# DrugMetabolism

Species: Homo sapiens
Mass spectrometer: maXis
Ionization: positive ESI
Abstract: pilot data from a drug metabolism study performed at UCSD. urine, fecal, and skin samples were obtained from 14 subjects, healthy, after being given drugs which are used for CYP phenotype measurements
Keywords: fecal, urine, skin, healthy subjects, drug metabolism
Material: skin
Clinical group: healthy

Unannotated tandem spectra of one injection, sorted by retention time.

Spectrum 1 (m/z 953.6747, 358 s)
<pre>
- 953.6751 : 100
- 949.7234 : 5
- 177.1071 : 2
- 950.7234 : 1
- 866.6132 : 1
- 865.6071 : 1
- 133.0824 : 1
- 949.9954 : 1
- 889.6617 : 1
- 322.1288 : 1
- 952.1390 : 1
- 453.2463 : 1
- 951.5805 : 1
- 134.0836 : 1
</pre>

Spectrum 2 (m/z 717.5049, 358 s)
<pre>
- 186.1214 : 100
- 215.1461 : 77
- 244.1644 : 60
- 447.2949 : 46
- 389.2536 : 44
- 117.0884 : 39
- 175.1354 : 38
- 185.1147 : 37
- 563.3767 : 36
- 714.4783 : 35
- 81.0258 : 34
- 273.1870 : 32
- 715.5014 : 31
- 331.2188 : 28
</pre>

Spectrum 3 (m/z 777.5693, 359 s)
<pre>
- 777.5702 : 100
- 773.6238 : 1
</pre>

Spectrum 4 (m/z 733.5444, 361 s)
<pre>
- 733.5446 : 100
</pre>

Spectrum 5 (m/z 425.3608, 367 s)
<pre>
- 425.3602 : 100
- 411.3676 : 1
</pre>

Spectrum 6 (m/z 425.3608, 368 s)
<pre>
- 425.3608 : 100
- 411.3559 : 1
- 231.2212 : 1
- 423.3669 : 1
- 180.9917 : 1
- 175.1092 : 1
- 173.1289 : 1
- 423.2397 : 1
- 289.2181 : 1
- 159.1155 : 1
- 393.3491 : 1
</pre>

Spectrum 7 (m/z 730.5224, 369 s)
<pre>
- 175.1299 : 100
- 117.0876 : 97
- 166.1246 : 70
- 233.1767 : 63
- 137.1028 : 52
- 87.0390 : 40
- 108.0833 : 39
- 235.1614 : 36
- 195.8025 : 34
- 727.5772 : 33
- 115.0725 : 30
- 215.1473 : 30
- 264.1838 : 30
- 447.2987 : 28
</pre>

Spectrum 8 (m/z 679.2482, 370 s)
<pre>
- 365.1372 : 100
- 337.1045 : 43
- 366.1365 : 31
- 338.1054 : 8
- 677.5759 : 8
- 677.4837 : 6
- 676.7842 : 6
- 367.1420 : 4
- 186.1196 : 3
- 387.2367 : 3
- 99.0747 : 3
- 438.7944 : 3
- 365.0684 : 2
- 445.2733 : 2
</pre>

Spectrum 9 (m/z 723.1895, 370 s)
<pre>
- 117.0871 : 100
- 175.1304 : 84
- 233.1756 : 45
- 137.1047 : 37
- 157.1191 : 35
- 108.0817 : 34
- 721.5181 : 33
- 115.0710 : 31
- 291.2173 : 22
- 101.0914 : 21
- 721.6128 : 18
- 176.1312 : 16
- 109.0896 : 15
- 166.1255 : 11
</pre>

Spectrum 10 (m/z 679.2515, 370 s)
<pre>
- 365.1369 : 100
- 337.1048 : 46
- 366.1406 : 22
- 338.1073 : 11
- 677.4821 : 6
- 367.1395 : 5
- 677.5692 : 5
- 409.7664 : 3
- 339.1102 : 3
- 523.3408 : 2
- 467.8097 : 2
- 186.1223 : 2
</pre>

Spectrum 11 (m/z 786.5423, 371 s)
<pre>
- 786.5385 : 100
- 783.8753 : 48
- 783.5359 : 44
- 784.2102 : 43
- 784.5464 : 23
- 783.6125 : 15
- 782.6307 : 15
- 784.8748 : 13
- 365.1365 : 12
- 782.5446 : 12
- 784.6116 : 9
- 117.0872 : 6
- 617.5185 : 6
- 445.2431 : 5
</pre>

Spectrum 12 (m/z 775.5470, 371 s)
<pre>
- 186.1228 : 100
- 302.2059 : 67
- 175.1308 : 63
- 447.2971 : 60
- 273.1870 : 59
- 244.1661 : 55
- 389.2547 : 54
- 563.3730 : 50
- 117.0865 : 49
- 101.0914 : 42
- 215.1440 : 41
- 115.0721 : 38
- 438.2929 : 37
- 157.1006 : 34
</pre>

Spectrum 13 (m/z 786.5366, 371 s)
<pre>
- 786.5357 : 100
- 783.8761 : 60
- 784.5413 : 34
- 783.5403 : 32
- 784.2126 : 29
- 783.5893 : 14
- 117.0876 : 13
- 784.8776 : 11
- 782.6085 : 9
- 784.6337 : 8
- 784.0521 : 7
- 365.1421 : 6
- 783.0657 : 6
- 366.1288 : 6
</pre>

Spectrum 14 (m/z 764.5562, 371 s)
<pre>
- 117.0870 : 100
- 175.1320 : 81
- 233.1721 : 58
- 115.0710 : 47
- 108.0800 : 45
- 137.1030 : 37
- 195.1463 : 37
- 99.0748 : 36
- 204.1494 : 33
- 157.1193 : 27
- 291.2183 : 21
- 349.2659 : 16
- 407.2987 : 14
- 231.1595 : 14
</pre>

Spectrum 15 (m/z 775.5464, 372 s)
<pre>
- 273.1887 : 100
- 186.1237 : 95
- 215.1459 : 74
- 175.1297 : 57
- 244.1654 : 56
- 117.0880 : 50
- 233.1784 : 49
- 302.2090 : 45
- 115.0725 : 42
- 157.1012 : 41
- 505.3331 : 39
- 331.2259 : 38
- 621.4203 : 32
- 679.4597 : 32
</pre>

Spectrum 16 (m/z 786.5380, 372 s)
<pre>
- 786.5390 : 100
- 783.8710 : 31
- 783.5313 : 20
- 784.2054 : 20
- 784.5363 : 10
- 784.0638 : 6
- 782.6185 : 5
- 783.0576 : 4
- 365.1516 : 4
- 184.0674 : 4
- 784.8957 : 4
- 233.1743 : 3
- 244.1619 : 3
- 783.1884 : 2
</pre>

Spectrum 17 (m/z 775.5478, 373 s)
<pre>
- 215.1445 : 100
- 244.1670 : 85
- 186.1218 : 64
- 273.1866 : 64
- 117.0892 : 52
- 175.1325 : 38
- 563.3774 : 34
- 302.2102 : 33
- 621.4161 : 32
- 447.2930 : 30
- 157.1188 : 28
- 389.2582 : 26
- 185.1147 : 23
- 101.0911 : 23
</pre>

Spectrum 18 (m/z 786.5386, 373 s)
<pre>
- 786.5382 : 100
- 783.5387 : 15
- 784.5473 : 15
- 783.8689 : 14
- 784.2063 : 11
- 784.8774 : 5
- 784.0648 : 4
- 783.6127 : 4
- 782.5613 : 3
- 302.2076 : 3
- 273.1862 : 3
- 563.3776 : 3
- 365.1400 : 2
- 244.1638 : 2
</pre>

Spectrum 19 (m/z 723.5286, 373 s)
<pre>
- 175.1317 : 100
- 117.0868 : 83
- 233.1728 : 42
- 291.2176 : 35
- 137.1034 : 25
- 195.1456 : 24
- 115.0731 : 24
- 108.0814 : 22
- 157.1223 : 20
- 166.1289 : 18
- 657.4843 : 16
- 101.0920 : 16
- 99.0731 : 15
- 721.5995 : 15
</pre>

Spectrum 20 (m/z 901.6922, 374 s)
<pre>
- 901.6921 : 100
- 897.7364 : 7
- 899.7103 : 5
- 898.6972 : 5
- 337.1134 : 4
- 283.2665 : 4
- 899.6495 : 4
- 665.4874 : 3
- 897.6880 : 3
- 735.4899 : 3
- 873.5886 : 3
- 218.1065 : 3
- 395.3748 : 3
- 613.3371 : 3
</pre>

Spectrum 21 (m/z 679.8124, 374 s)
<pre>
- 365.1344 : 100
- 337.1044 : 45
- 366.1392 : 30
- 338.1079 : 17
- 677.5688 : 13
- 447.2930 : 7
- 676.5244 : 6
- 244.1676 : 6
- 367.1397 : 5
- 677.4333 : 5
- 233.1719 : 4
- 438.2888 : 4
- 496.3447 : 4
- 339.1235 : 4
</pre>

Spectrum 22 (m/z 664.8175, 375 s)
<pre>
- 175.1319 : 100
- 117.0881 : 99
- 108.0830 : 93
- 115.0702 : 48
- 233.1764 : 32
- 101.0919 : 31
- 661.3640 : 28
- 99.0761 : 25
- 87.0389 : 24
- 204.1504 : 22
- 157.1213 : 20
- 137.1051 : 18
- 661.4658 : 17
- 166.1258 : 17
</pre>

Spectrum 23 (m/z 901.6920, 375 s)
<pre>
- 901.6902 : 100
- 897.7097 : 8
- 898.7169 : 8
- 99.0738 : 4
- 529.3458 : 4
- 117.0850 : 3
- 245.1508 : 3
- 899.6239 : 3
- 231.2038 : 3
- 312.2243 : 3
- 337.1307 : 3
- 704.5983 : 3
- 309.2686 : 3
- 899.7240 : 3
</pre>

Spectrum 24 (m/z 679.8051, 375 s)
<pre>
- 365.1366 : 100
- 337.1046 : 56
- 366.1421 : 30
- 677.5721 : 10
- 338.1099 : 7
- 677.4544 : 5
- 367.1317 : 4
- 409.2674 : 4
- 305.8675 : 3
- 447.2957 : 3
- 302.1999 : 3
- 496.8312 : 3
- 305.2007 : 3
- 677.1183 : 3
</pre>

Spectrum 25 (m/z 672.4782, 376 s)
<pre>
- 108.0828 : 100
- 233.1719 : 38
- 175.1303 : 36
- 137.1057 : 32
- 215.1464 : 30
- 117.0875 : 28
- 505.3367 : 25
- 99.0762 : 23
- 195.1481 : 22
- 669.5251 : 21
- 97.0584 : 20
- 166.1239 : 19
- 186.1237 : 18
- 224.1667 : 18
</pre>

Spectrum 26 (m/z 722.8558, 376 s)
<pre>
- 117.0880 : 100
- 175.1311 : 92
- 233.1743 : 36
- 115.0719 : 35
- 291.2193 : 33
- 108.0820 : 29
- 137.1045 : 22
- 195.1445 : 22
- 87.0406 : 22
- 166.1253 : 22
- 101.0931 : 18
- 99.0776 : 17
- 157.1210 : 16
- 407.2985 : 12
</pre>

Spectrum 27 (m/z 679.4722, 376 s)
<pre>
- 365.1362 : 100
- 337.1050 : 43
- 366.1400 : 28
- 338.1084 : 11
- 677.5698 : 10
- 438.2877 : 5
- 496.3254 : 5
- 676.7953 : 5
- 367.1382 : 5
- 438.7923 : 4
- 516.3482 : 4
- 117.0894 : 4
- 677.4707 : 4
- 267.1770 : 4
</pre>

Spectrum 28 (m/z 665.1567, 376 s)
<pre>
- 175.1314 : 100
- 117.0869 : 96
- 108.0827 : 78
- 663.5135 : 54
- 663.4645 : 46
- 233.1716 : 43
- 99.0757 : 43
- 137.1038 : 42
- 663.5441 : 38
- 204.1513 : 27
- 115.0720 : 21
- 291.2190 : 21
- 365.1367 : 21
- 662.3620 : 21
</pre>

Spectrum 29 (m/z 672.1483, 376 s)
<pre>
- 117.0879 : 100
- 175.1317 : 75
- 166.1268 : 70
- 87.0371 : 48
- 157.1199 : 45
- 505.3418 : 35
- 99.0751 : 33
- 137.1027 : 32
- 302.2102 : 30
- 196.1389 : 28
- 669.4960 : 28
- 195.1466 : 27
- 215.1490 : 24
- 563.3854 : 23
</pre>

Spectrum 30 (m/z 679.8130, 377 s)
<pre>
- 365.1364 : 100
- 337.1056 : 38
- 366.1380 : 24
- 338.1086 : 10
- 677.5698 : 8
- 367.1422 : 5
- 186.1181 : 5
- 438.2868 : 3
- 247.8238 : 3
- 525.3510 : 3
- 677.1218 : 3
- 248.1653 : 2
- 157.1008 : 2
- 583.4028 : 2
</pre>

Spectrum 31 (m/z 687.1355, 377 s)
<pre>
- 687.1388 : 100
- 117.0865 : 34
- 283.2629 : 16
- 684.6639 : 16
- 685.5094 : 16
- 685.4702 : 15
- 666.6448 : 14
- 684.5383 : 11
- 270.2287 : 11
- 685.5591 : 11
- 309.2758 : 10
- 603.4279 : 10
- 175.1297 : 10
- 400.2603 : 9
</pre>

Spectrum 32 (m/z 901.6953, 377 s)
<pre>
- 901.6957 : 100
- 284.2709 : 4
- 898.7458 : 4
- 815.5431 : 4
- 899.9383 : 3
- 888.4244 : 3
- 899.7047 : 3
- 786.5365 : 2
- 249.0218 : 2
- 709.4971 : 2
- 872.3807 : 2
- 899.6549 : 2
- 822.9019 : 2
- 167.1014 : 2
</pre>

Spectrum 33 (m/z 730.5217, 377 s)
<pre>
- 117.0875 : 100
- 108.0815 : 62
- 233.1756 : 61
- 175.1316 : 59
- 291.2155 : 46
- 166.1248 : 45
- 87.0395 : 35
- 215.1463 : 29
- 244.1610 : 29
- 195.1484 : 28
- 137.1062 : 27
- 157.1217 : 27
- 99.0768 : 27
- 273.1923 : 24
</pre>

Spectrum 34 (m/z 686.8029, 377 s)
<pre>
- 686.8001 : 100
- 283.2639 : 20
- 175.1337 : 19
- 603.4323 : 18
- 117.0866 : 16
- 684.4394 : 11
- 115.0718 : 10
- 621.4170 : 10
- 157.1199 : 10
- 233.1768 : 9
- 101.0902 : 9
- 438.2833 : 8
- 103.0585 : 8
- 309.2840 : 8
</pre>

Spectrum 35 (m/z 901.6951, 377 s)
<pre>
- 901.6937 : 100
- 897.7462 : 11
- 897.6919 : 7
- 899.5757 : 7
- 897.6392 : 5
- 898.5577 : 4
- 283.2613 : 4
- 722.1870 : 4
- 542.3414 : 4
- 271.2041 : 3
- 198.1466 : 3
- 175.1138 : 3
- 573.9120 : 3
- 898.7458 : 3
</pre>

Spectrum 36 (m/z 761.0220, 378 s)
<pre>
- 233.1739 : 100
- 175.1317 : 82
- 117.0885 : 78
- 108.0833 : 63
- 291.2191 : 43
- 99.0741 : 43
- 137.1029 : 43
- 309.2802 : 31
- 757.6087 : 27
- 195.1447 : 25
- 157.1209 : 22
- 166.1275 : 22
- 483.3511 : 20
- 417.2441 : 17
</pre>

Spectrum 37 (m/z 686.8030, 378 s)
<pre>
- 686.7986 : 100
- 283.2650 : 15
- 175.1285 : 14
- 233.1732 : 11
- 603.4514 : 11
- 99.0758 : 10
- 679.4758 : 10
- 108.0786 : 9
- 117.0891 : 7
- 603.4115 : 6
- 604.4471 : 6
- 357.2040 : 6
- 388.2305 : 6
- 684.5687 : 5
</pre>

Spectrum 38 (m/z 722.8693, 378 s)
<pre>
- 175.1309 : 100
- 117.0873 : 97
- 166.1264 : 52
- 137.1039 : 49
- 291.2152 : 47
- 233.1758 : 45
- 115.0727 : 45
- 108.0823 : 38
- 87.0391 : 30
- 99.0763 : 28
- 349.2576 : 24
- 195.1489 : 21
- 425.3038 : 21
- 157.1160 : 18
</pre>

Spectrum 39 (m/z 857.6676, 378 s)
<pre>
- 857.6660 : 100
- 117.0891 : 11
- 115.0701 : 9
- 855.6047 : 7
- 583.4153 : 7
- 854.6944 : 7
- 854.6351 : 6
- 467.3297 : 6
- 234.1809 : 5
- 815.0464 : 5
- 365.9666 : 5
- 855.6694 : 5
- 467.8098 : 5
- 369.9114 : 5
</pre>

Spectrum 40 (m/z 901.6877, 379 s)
<pre>
- 901.6937 : 100
- 898.6987 : 5
- 897.6746 : 4
- 815.5787 : 4
- 283.2620 : 3
- 897.7274 : 3
- 337.1149 : 3
- 309.2804 : 2
- 843.7382 : 2
- 587.3973 : 2
- 239.1389 : 2
- 269.1099 : 2
- 284.2709 : 2
- 201.1663 : 2
</pre>

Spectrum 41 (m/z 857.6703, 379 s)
<pre>
- 857.6675 : 100
- 175.1287 : 6
- 283.2658 : 6
- 855.6498 : 6
- 853.7173 : 6
- 855.5477 : 5
- 854.6778 : 4
- 855.6136 : 4
- 854.6201 : 4
- 853.5786 : 3
- 853.6656 : 3
- 211.1315 : 3
- 227.1474 : 3
- 254.1993 : 3
</pre>

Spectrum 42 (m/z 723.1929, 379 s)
<pre>
- 175.1311 : 100
- 117.0892 : 92
- 233.1759 : 80
- 115.0728 : 54
- 99.0764 : 49
- 157.1220 : 48
- 108.0820 : 45
- 166.1254 : 36
- 204.1503 : 26
- 721.5905 : 24
- 663.4445 : 24
- 721.4979 : 23
- 483.3521 : 22
- 195.1483 : 20
</pre>

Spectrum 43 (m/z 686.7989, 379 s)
<pre>
- 686.7976 : 100
- 604.4515 : 37
- 283.2672 : 22
- 117.0825 : 16
- 175.1304 : 15
- 233.1753 : 15
- 193.7838 : 12
- 679.4764 : 12
- 684.5455 : 12
- 667.6209 : 11
- 603.4372 : 11
- 409.2673 : 11
- 613.2184 : 10
- 666.6318 : 9
</pre>

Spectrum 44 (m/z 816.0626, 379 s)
<pre>
- 816.0624 : 100
- 813.6388 : 22
- 814.5612 : 19
- 175.1283 : 12
- 117.0883 : 11
- 337.1082 : 8
- 795.5296 : 8
- 437.0931 : 7
- 302.2081 : 7
- 812.6348 : 7
- 309.2820 : 6
- 495.8365 : 6
- 670.9509 : 6
- 768.4521 : 6
</pre>

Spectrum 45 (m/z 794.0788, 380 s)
<pre>
- 117.0866 : 100
- 175.1304 : 74
- 233.1747 : 69
- 87.0409 : 53
- 291.2184 : 46
- 195.1489 : 35
- 157.1206 : 34
- 204.1513 : 32
- 108.0829 : 27
- 166.1273 : 25
- 101.0925 : 24
- 325.2237 : 21
- 273.1830 : 19
- 146.1111 : 17
</pre>

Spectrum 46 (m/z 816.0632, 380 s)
<pre>
- 816.0626 : 100
- 813.6404 : 32
- 814.5502 : 29
- 813.0717 : 17
- 309.2810 : 15
- 447.2981 : 11
- 215.1486 : 10
- 467.3098 : 9
- 355.0664 : 8
- 438.2998 : 8
- 634.5660 : 8
- 389.2515 : 7
- 302.2027 : 6
- 555.3615 : 6
</pre>

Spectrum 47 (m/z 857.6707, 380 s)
<pre>
- 857.6699 : 100
- 855.6531 : 8
- 853.7144 : 7
- 854.6614 : 6
- 117.0874 : 6
- 854.7261 : 6
- 855.7301 : 5
- 438.2834 : 5
- 86.0944 : 4
- 497.3210 : 4
- 853.5525 : 4
- 260.2356 : 4
- 855.5570 : 4
- 480.3355 : 4
</pre>

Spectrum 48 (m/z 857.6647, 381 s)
<pre>
- 857.6664 : 100
- 284.2658 : 6
- 855.6328 : 6
- 816.0554 : 5
- 446.3149 : 4
- 854.6051 : 4
- 309.3015 : 4
- 117.0883 : 4
- 795.5347 : 4
- 853.7139 : 3
- 404.2519 : 3
- 545.4142 : 3
- 204.1478 : 3
- 309.2793 : 3
</pre>

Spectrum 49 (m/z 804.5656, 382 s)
<pre>
- 215.1431 : 100
- 117.0883 : 96
- 505.3348 : 69
- 273.1901 : 68
- 186.1226 : 67
- 801.0334 : 66
- 302.2115 : 65
- 563.3697 : 57
- 233.1779 : 57
- 244.1679 : 56
- 175.1298 : 50
- 99.0768 : 46
- 679.4589 : 46
- 447.2875 : 41
</pre>

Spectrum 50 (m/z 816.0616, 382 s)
<pre>
- 816.0595 : 100
- 814.5516 : 19
- 813.6342 : 9
- 813.5905 : 9
- 813.0782 : 7
- 244.1677 : 4
- 737.5016 : 4
- 814.0967 : 4
- 273.1872 : 3
- 812.5813 : 3
- 795.5384 : 2
- 438.2920 : 2
- 621.4182 : 2
- 447.3016 : 2
</pre>

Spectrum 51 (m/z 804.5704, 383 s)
<pre>
- 215.1428 : 100
- 175.1311 : 86
- 117.0885 : 78
- 233.1774 : 77
- 801.0455 : 73
- 244.1616 : 71
- 679.4627 : 67
- 447.2937 : 67
- 621.4176 : 64
- 505.3335 : 62
- 273.1908 : 58
- 737.5015 : 57
- 99.0766 : 56
- 795.5403 : 51
</pre>

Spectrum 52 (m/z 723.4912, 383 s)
<pre>
- 663.4536 : 100
- 664.4567 : 47
- 607.3933 : 46
- 551.3267 : 35
- 495.2648 : 22
- 685.4371 : 21
- 608.3943 : 21
- 552.3333 : 13
- 175.1308 : 11
- 117.0873 : 9
- 496.2705 : 8
- 115.0717 : 7
- 665.4631 : 7
- 108.0822 : 6
</pre>

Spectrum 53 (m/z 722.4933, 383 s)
<pre>
- 663.4543 : 100
- 607.3912 : 47
- 664.4561 : 46
- 551.3273 : 31
- 608.3958 : 21
- 495.2628 : 20
- 552.3329 : 11
- 685.4397 : 11
- 117.0879 : 9
- 665.4654 : 9
- 175.1328 : 9
- 496.2677 : 8
- 439.2015 : 7
- 383.1402 : 7
</pre>

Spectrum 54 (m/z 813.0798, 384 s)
<pre>
- 813.0812 : 100
- 186.1266 : 94
- 447.2965 : 80
- 331.2265 : 76
- 215.1450 : 75
- 175.1301 : 67
- 563.3751 : 66
- 467.3052 : 60
- 809.6083 : 54
- 505.3429 : 53
- 244.1658 : 50
- 283.2608 : 50
- 621.4161 : 48
- 273.1837 : 44
</pre>

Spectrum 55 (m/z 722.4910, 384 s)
<pre>
- 663.4544 : 100
- 664.4579 : 44
- 607.3922 : 37
- 551.3297 : 28
- 495.2668 : 20
- 608.3926 : 18
- 685.4348 : 17
- 552.3312 : 14
- 439.2030 : 13
- 665.4570 : 10
- 117.0865 : 9
- 496.2674 : 8
- 175.1320 : 6
- 383.1379 : 5
</pre>

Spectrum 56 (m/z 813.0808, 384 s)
<pre>
- 813.0687 : 100
- 117.0889 : 94
- 447.2889 : 76
- 186.1191 : 56
- 175.1300 : 49
- 679.4589 : 47
- 361.0302 : 44
- 389.2519 : 40
- 554.3835 : 37
- 809.6456 : 37
- 810.6333 : 34
- 564.3995 : 34
- 300.0582 : 33
- 809.7089 : 33
</pre>

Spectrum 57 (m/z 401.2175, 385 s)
<pre>
- 352.6819 : 100
- 399.3099 : 56
- 353.1833 : 34
- 353.6781 : 32
- 325.1587 : 23
- 389.7127 : 17
- 243.1010 : 12
- 373.7005 : 10
- 164.1427 : 9
- 354.1740 : 9
- 149.9904 : 9
- 168.0017 : 9
- 309.1907 : 9
- 344.9177 : 9
</pre>

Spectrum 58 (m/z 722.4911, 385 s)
<pre>
- 663.4542 : 100
- 664.4584 : 46
- 607.3911 : 39
- 551.3290 : 32
- 495.2657 : 22
- 608.3947 : 16
- 685.4386 : 12
- 552.3317 : 10
- 665.4605 : 10
- 439.2041 : 9
- 496.2690 : 7
- 117.0879 : 6
- 686.4367 : 4
- 175.1307 : 4
</pre>

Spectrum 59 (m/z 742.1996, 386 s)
<pre>
- 299.0607 : 100
- 738.5873 : 50
- 359.0308 : 42
- 503.1064 : 32
- 175.1276 : 25
- 415.0354 : 24
- 739.5817 : 20
- 117.0865 : 20
- 300.0631 : 20
- 504.1069 : 19
- 429.0862 : 19
- 239.0928 : 18
- 505.0974 : 17
- 430.0927 : 17
</pre>

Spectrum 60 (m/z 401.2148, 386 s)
<pre>
- 399.3087 : 100
- 352.6771 : 98
- 353.1835 : 41
- 163.0716 : 37
- 353.6668 : 31
- 377.9977 : 29
- 354.1766 : 21
- 133.9746 : 19
- 360.1966 : 15
- 378.0648 : 13
- 224.0133 : 12
- 315.9873 : 12
- 380.9436 : 12
- 175.0087 : 12
</pre>

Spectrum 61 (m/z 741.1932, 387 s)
<pre>
- 737.5927 : 100
- 738.5867 : 65
- 299.0590 : 50
- 739.5891 : 38
- 438.2882 : 26
- 409.2684 : 24
- 525.3526 : 23
- 117.0884 : 22
- 175.1286 : 21
- 281.0473 : 20
- 503.0976 : 19
- 300.0602 : 19
- 433.3046 : 18
- 355.0647 : 17
</pre>

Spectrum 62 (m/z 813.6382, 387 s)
<pre>
- 813.6465 : 100
- 273.1851 : 11
- 505.3328 : 9
- 811.6181 : 7
- 101.0917 : 7
- 503.1088 : 6
- 306.2026 : 6
- 355.0720 : 6
- 157.1008 : 5
- 247.8268 : 5
- 215.1445 : 5
- 563.3746 : 5
- 303.2097 : 5
- 810.5992 : 5
</pre>

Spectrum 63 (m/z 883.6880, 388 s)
<pre>
- 217.1031 : 100
- 883.6817 : 64
- 218.1062 : 19
- 880.5885 : 8
- 881.0176 : 4
- 881.6039 : 3
- 127.0618 : 3
- 354.9550 : 3
- 881.3290 : 3
- 337.0986 : 3
- 307.2550 : 2
- 880.1992 : 2
- 217.1461 : 2
- 554.4056 : 2
</pre>

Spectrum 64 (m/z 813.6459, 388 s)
<pre>
- 813.6403 : 100
- 811.6205 : 8
- 117.0863 : 8
- 233.1758 : 7
- 99.0739 : 6
- 810.6600 : 6
- 467.8246 : 5
- 355.0789 : 5
- 811.6685 : 5
- 554.3784 : 4
- 563.3653 : 4
- 447.2935 : 4
- 305.8732 : 4
- 547.3145 : 4
</pre>

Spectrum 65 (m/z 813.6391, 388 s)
<pre>
- 813.6403 : 100
- 811.6173 : 5
- 809.6835 : 4
- 355.0665 : 4
- 809.5896 : 3
- 302.2165 : 3
- 157.1157 : 3
- 151.0816 : 2
- 612.4139 : 2
- 117.0872 : 2
- 247.8333 : 2
- 233.1730 : 2
- 291.2157 : 2
- 621.4070 : 2
</pre>

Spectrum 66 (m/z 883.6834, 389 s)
<pre>
- 883.6816 : 100
- 217.1026 : 55
- 879.7179 : 6
- 880.7247 : 6
- 881.6652 : 5
- 881.0839 : 5
- 283.2657 : 4
- 251.0543 : 4
- 195.1513 : 3
- 880.5746 : 3
- 304.1944 : 3
- 881.5757 : 3
- 881.6287 : 3
- 284.2617 : 3
</pre>

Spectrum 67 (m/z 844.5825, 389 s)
<pre>
- 844.5791 : 100
- 841.6562 : 30
- 840.6614 : 24
- 843.0763 : 17
- 842.6783 : 16
- 842.5833 : 15
- 842.2433 : 15
- 842.7900 : 11
- 108.0840 : 10
- 233.1737 : 10
- 166.1236 : 9
- 483.3479 : 9
- 683.6348 : 9
- 244.1735 : 9
</pre>

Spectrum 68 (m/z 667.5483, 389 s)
<pre>
- 667.5508 : 100
- 175.1317 : 80
- 608.3943 : 64
- 117.0882 : 62
- 664.4583 : 51
- 552.3335 : 49
- 108.0819 : 42
- 233.1741 : 38
- 496.2704 : 37
- 157.1195 : 33
- 137.1056 : 29
- 115.0695 : 25
- 665.4446 : 20
- 166.1268 : 17
</pre>

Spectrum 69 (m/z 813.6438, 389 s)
<pre>
- 813.6442 : 100
- 809.6925 : 6
- 811.6276 : 6
- 283.2691 : 3
- 467.3111 : 3
- 273.1873 : 2
- 309.2795 : 2
- 117.0846 : 2
- 157.1195 : 2
- 244.1635 : 2
- 582.3768 : 2
- 302.2065 : 2
- 467.8050 : 2
- 355.0675 : 2
</pre>

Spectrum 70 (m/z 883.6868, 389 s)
<pre>
- 883.6808 : 100
- 217.1042 : 34
- 283.2643 : 13
- 879.7341 : 11
- 880.6034 : 8
- 506.3400 : 8
- 310.2867 : 8
- 881.0941 : 8
- 881.6775 : 7
- 309.2784 : 6
- 880.9153 : 4
- 882.0877 : 4
- 178.1113 : 4
- 687.4283 : 4
</pre>

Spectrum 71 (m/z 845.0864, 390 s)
<pre>
- 845.0775 : 100
- 843.5695 : 38
- 841.6769 : 14
- 842.5921 : 10
- 843.1190 : 8
- 842.0926 : 8
- 186.1199 : 7
- 842.6422 : 7
- 283.2589 : 7
- 117.0884 : 6
- 841.5443 : 6
- 325.1505 : 5
- 137.1069 : 5
- 782.7194 : 5
</pre>

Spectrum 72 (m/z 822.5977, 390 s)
<pre>
- 175.1313 : 100
- 117.0876 : 94
- 291.2127 : 72
- 233.1758 : 68
- 137.1028 : 56
- 115.0723 : 54
- 101.0904 : 50
- 108.0820 : 43
- 224.1657 : 41
- 99.0770 : 38
- 87.0387 : 33
- 166.1273 : 28
- 159.1315 : 27
- 204.1499 : 26
</pre>

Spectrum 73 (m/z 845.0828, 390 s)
<pre>
- 845.0814 : 100
- 843.5677 : 32
- 841.6650 : 12
- 215.1516 : 7
- 842.5979 : 6
- 175.1305 : 6
- 842.6796 : 5
- 115.0724 : 5
- 337.1108 : 5
- 837.2385 : 4
- 737.4872 : 3
- 195.8013 : 3
- 251.0451 : 3
- 841.5666 : 3
</pre>

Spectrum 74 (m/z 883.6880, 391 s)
<pre>
- 883.6821 : 100
- 217.1039 : 17
- 218.1068 : 6
- 287.1895 : 5
- 309.2744 : 5
- 881.2856 : 4
- 310.2804 : 4
- 880.7177 : 4
- 520.1339 : 4
- 879.7376 : 4
- 881.6875 : 3
- 117.0908 : 3
- 233.1614 : 3
- 881.0875 : 3
</pre>

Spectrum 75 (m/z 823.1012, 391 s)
<pre>
- 175.1314 : 100
- 233.1742 : 77
- 117.0853 : 56
- 115.0727 : 40
- 108.0825 : 38
- 87.0401 : 35
- 291.2160 : 28
- 99.0742 : 28
- 166.1256 : 26
- 137.1046 : 25
- 262.2011 : 18
- 367.2690 : 17
- 204.1522 : 16
- 101.0908 : 16
</pre>

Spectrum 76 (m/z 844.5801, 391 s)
<pre>
- 844.5814 : 100
- 841.6741 : 8
- 842.6147 : 7
- 840.6622 : 6
- 273.1851 : 4
- 621.4251 : 4
- 841.5849 : 4
- 679.4606 : 4
- 842.1114 : 4
- 563.3799 : 3
- 842.6827 : 3
- 841.8947 : 3
- 389.2482 : 2
- 429.2844 : 2
</pre>

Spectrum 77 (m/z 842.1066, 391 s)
<pre>
- 839.6575 : 100
- 117.0868 : 26
- 175.1299 : 12
- 839.7545 : 11
- 563.3798 : 10
- 389.2663 : 9
- 87.0367 : 9
- 101.0908 : 9
- 447.2874 : 9
- 360.2569 : 8
- 244.1629 : 8
- 679.4574 : 8
- 337.3213 : 7
- 838.7149 : 7
</pre>

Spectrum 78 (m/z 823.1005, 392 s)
<pre>
- 233.1741 : 100
- 175.1319 : 72
- 117.0873 : 57
- 108.0807 : 44
- 262.1976 : 35
- 166.1254 : 33
- 204.1529 : 33
- 157.1196 : 30
- 291.2177 : 29
- 115.0714 : 29
- 195.1464 : 19
- 349.2583 : 19
- 101.0918 : 18
- 137.1066 : 16
</pre>

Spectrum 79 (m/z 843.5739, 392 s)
<pre>
- 843.5761 : 100
- 839.6588 : 50
- 840.6690 : 29
- 841.6735 : 27
- 841.9101 : 26
- 447.2901 : 22
- 291.2094 : 17
- 841.5946 : 17
- 737.4979 : 14
- 157.1199 : 12
- 157.1008 : 12
- 621.4232 : 11
- 273.2106 : 9
- 291.1845 : 9
</pre>

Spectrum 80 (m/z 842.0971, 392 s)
<pre>
- 839.6668 : 100
- 175.1278 : 14
- 447.2904 : 14
- 233.1770 : 12
- 795.5327 : 11
- 842.1013 : 11
- 101.0910 : 10
- 117.0894 : 9
- 186.1239 : 9
- 840.0768 : 8
- 191.1253 : 8
- 389.2471 : 7
- 563.3734 : 7
- 157.1134 : 7
</pre>

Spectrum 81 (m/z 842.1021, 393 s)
<pre>
- 839.6555 : 100
- 842.1041 : 41
- 233.1733 : 22
- 244.1701 : 16
- 505.3306 : 11
- 447.3032 : 10
- 157.1207 : 10
- 838.5351 : 9
- 795.5388 : 8
- 273.1825 : 8
- 302.2114 : 8
- 137.0985 : 8
- 838.6786 : 8
- 262.1921 : 7
</pre>

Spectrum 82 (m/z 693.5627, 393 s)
<pre>
- 693.5629 : 100
- 175.1322 : 12
- 108.0822 : 10
- 195.1509 : 9
- 99.0771 : 9
- 691.5339 : 8
- 157.1201 : 7
- 561.3535 : 7
- 225.2019 : 7
- 691.6010 : 6
- 643.8414 : 6
- 387.2391 : 5
- 690.8264 : 5
- 112.9996 : 5
</pre>

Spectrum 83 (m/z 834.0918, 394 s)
<pre>
- 186.1224 : 100
- 302.2071 : 87
- 244.1637 : 76
- 117.0873 : 70
- 215.1445 : 65
- 273.1877 : 63
- 233.1742 : 48
- 389.2536 : 48
- 563.3745 : 40
- 447.3003 : 39
- 175.1304 : 38
- 99.0774 : 36
- 157.1155 : 35
- 795.5413 : 34
</pre>

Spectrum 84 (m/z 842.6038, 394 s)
<pre>
- 839.6573 : 100
- 840.6569 : 58
- 842.6055 : 22
- 117.0883 : 11
- 621.4175 : 10
- 302.2127 : 8
- 505.3282 : 8
- 563.3729 : 8
- 737.4950 : 8
- 175.1291 : 7
- 186.1172 : 7
- 233.1679 : 7
- 244.1639 : 7
- 331.2273 : 6
</pre>

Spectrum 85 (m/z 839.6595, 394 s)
<pre>
- 839.6562 : 100
- 117.0870 : 16
- 283.2585 : 13
- 273.1934 : 10
- 157.1170 : 9
- 836.6154 : 9
- 621.4255 : 8
- 738.5105 : 8
- 679.4519 : 7
- 835.6917 : 7
- 173.0761 : 6
- 186.1201 : 6
- 311.2969 : 6
- 322.2272 : 6
</pre>

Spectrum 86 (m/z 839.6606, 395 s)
<pre>
- 839.6516 : 100
- 302.2060 : 12
- 175.1282 : 10
- 117.0877 : 10
- 186.1245 : 9
- 233.1752 : 8
- 835.7052 : 7
- 115.0699 : 7
- 157.1161 : 6
- 563.3812 : 5
- 283.2622 : 5
- 101.0924 : 5
- 389.2498 : 5
- 137.1049 : 5
</pre>

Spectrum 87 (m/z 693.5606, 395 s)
<pre>
- 693.5662 : 100
- 108.0825 : 12
- 166.1262 : 11
- 273.1855 : 10
- 215.1504 : 9
- 175.1308 : 6
- 679.4578 : 6
- 195.1504 : 6
- 185.1064 : 5
- 283.2650 : 5
- 691.5438 : 5
- 454.9597 : 5
- 203.0896 : 4
- 494.4049 : 4
</pre>

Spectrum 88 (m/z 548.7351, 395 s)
<pre>
- 108.0829 : 100
- 117.0875 : 69
- 137.1023 : 51
- 175.1332 : 36
- 298.3425 : 32
- 546.4933 : 26
- 99.0741 : 25
- 337.1135 : 25
- 366.9883 : 24
- 87.0510 : 21
- 546.4077 : 21
- 495.0167 : 20
- 261.1489 : 18
- 305.1518 : 18
</pre>

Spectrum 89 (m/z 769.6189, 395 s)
<pre>
- 769.6188 : 100
- 767.5970 : 21
- 166.1251 : 7
- 117.0875 : 6
- 317.8936 : 5
- 173.0466 : 5
- 137.1057 : 5
- 101.0906 : 4
- 659.4730 : 4
- 389.2480 : 4
- 267.0828 : 4
- 505.3426 : 4
- 766.5893 : 4
- 284.2678 : 4
</pre>

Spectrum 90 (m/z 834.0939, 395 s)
<pre>
- 244.1669 : 100
- 175.1300 : 90
- 186.1218 : 88
- 273.1855 : 81
- 215.1442 : 75
- 117.0877 : 72
- 302.2073 : 71
- 505.3340 : 46
- 331.2272 : 46
- 830.0526 : 44
- 679.4536 : 42
- 447.2906 : 42
- 563.3799 : 38
- 157.1209 : 37
</pre>

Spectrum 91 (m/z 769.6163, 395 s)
<pre>
- 769.6151 : 100
- 767.5950 : 12
- 117.0880 : 7
- 767.6465 : 6
- 137.1052 : 5
- 767.5041 : 5
- 340.2846 : 4
- 233.1751 : 4
- 175.1290 : 4
- 283.2490 : 3
- 378.2896 : 3
- 177.1176 : 3
- 421.4912 : 2
- 455.8181 : 2
</pre>
